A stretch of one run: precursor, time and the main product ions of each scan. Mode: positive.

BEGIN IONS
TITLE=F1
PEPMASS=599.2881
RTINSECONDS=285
80.950 95
200.104 85
217.944 82
226.904 67
228.998 75
270.947 77
271.156 62
285.125 90
313.153 999
314.155 341
315.159 102
325.735 87
336.943 80
341.300 453
342.890 80
383.206 92
392.923 62
397.316 80
492.184 87
565.061 75
565.316 67
596.401 77
END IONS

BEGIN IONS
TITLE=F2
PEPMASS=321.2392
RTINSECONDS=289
101.058 107
194.834 107
195.074 105
202.873 50
285.179 60
305.247 52
321.238 999
END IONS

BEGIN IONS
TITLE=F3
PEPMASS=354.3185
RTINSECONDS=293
78.009 52
89.046 109
117.074 116
127.097 62
131.089 106
132.092 51
139.112 48
141.100 48
149.101 84
163.118 60
216.915 60
229.198 48
251.288 60
257.069 52
296.227 65
298.919 49
301.160 74
313.291 126
316.293 87
331.303 999
332.311 70
354.317 183
END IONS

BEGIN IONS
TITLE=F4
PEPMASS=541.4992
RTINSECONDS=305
87.044 76
140.066 76
174.877 93
256.263 122
273.179 164
275.067 73
312.298 76
313.289 105
314.745 73
327.894 90
335.191 181
358.270 73
377.179 81
416.954 93
427.329 98
479.145 85
503.053 88
505.407 78
523.491 88
523.718 76
539.381 120
541.497 999
END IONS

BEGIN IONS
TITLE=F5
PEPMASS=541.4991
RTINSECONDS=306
196.105 72
211.202 133
283.118 81
285.268 81
288.180 66
298.798 68
303.141 68
311.141 72
349.304 66
371.179 68
393.742 72
404.125 92
423.161 74
457.368 77
475.250 68
521.419 140
523.418 79
523.492 140
539.247 68
539.308 81
539.386 96
541.503 999
END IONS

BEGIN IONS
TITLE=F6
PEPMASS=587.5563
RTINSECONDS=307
82.948 310
140.071 260
198.865 370
226.959 370
241.135 349
253.215 330
271.137 260
299.132 539
301.120 999
401.888 250
421.293 349
422.181 310
456.358 340
515.455 260
525.283 260
527.287 320
544.694 370
555.383 270
558.010 300
561.798 260
573.462 260
584.993 330
END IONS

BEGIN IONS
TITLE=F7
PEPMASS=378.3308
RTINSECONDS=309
135.114 78
229.109 75
231.099 118
237.071 84
311.161 58
312.848 104
323.226 72
332.824 55
341.143 95
343.261 64
347.289 55
363.328 136
375.213 78
376.282 58
378.330 999
END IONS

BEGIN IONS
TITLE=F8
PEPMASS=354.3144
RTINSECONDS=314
75.022 75
77.010 127
83.078 94
95.016 211
99.061 91
101.042 85
131.078 97
133.099 91
145.105 196
150.101 139
151.102 100
223.098 94
237.162 85
283.123 72
290.891 78
295.291 199
313.297 275
331.033 81
331.300 999
332.009 91
332.307 142
349.309 78
END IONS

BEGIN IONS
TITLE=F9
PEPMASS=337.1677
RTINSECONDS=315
124.990 67
169.005 65
170.996 152
172.997 88
174.988 148
175.144 60
184.982 71
185.012 284
189.001 135
199.025 116
203.023 86
207.068 82
211.026 77
225.045 133
237.117 64
239.062 112
253.023 75
253.074 73
291.107 60
335.154 94
335.254 84
337.169 999
END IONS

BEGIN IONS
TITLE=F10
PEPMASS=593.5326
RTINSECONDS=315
121.101 64
137.137 53
141.070 55
143.049 36
181.164 35
183.108 36
240.183 31
245.231 53
281.046 36
288.163 32
323.245 88
340.235 37
341.249 93
407.371 31
558.973 40
575.523 292
575.601 75
576.528 79
577.542 73
590.468 52
591.352 31
593.535 999
END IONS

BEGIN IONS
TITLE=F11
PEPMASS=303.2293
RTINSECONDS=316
135.084 61
141.164 87
171.037 82
175.962 106
221.870 66
247.243 97
303.226 999
END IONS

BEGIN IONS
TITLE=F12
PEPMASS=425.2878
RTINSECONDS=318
85.069 85
122.035 92
133.961 81
135.008 133
145.103 72
153.164 61
193.159 77
215.891 46
261.182 52
281.081 57
299.829 77
300.170 87
310.377 61
320.804 44
351.947 42
361.335 77
381.243 55
381.318 44
387.247 66
387.344 70
405.331 59
425.288 999
END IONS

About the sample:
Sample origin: Homo sapiens
Instrument: maXis
Preparation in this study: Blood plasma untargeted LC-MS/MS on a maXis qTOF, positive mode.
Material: blood plasma
Time: 240 min after dosing
Method: LC-MS/MS positive mode maXis
Clinical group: after antibiotics
Treatment: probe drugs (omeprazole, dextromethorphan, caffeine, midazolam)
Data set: INN - Drug Metabolism Blood
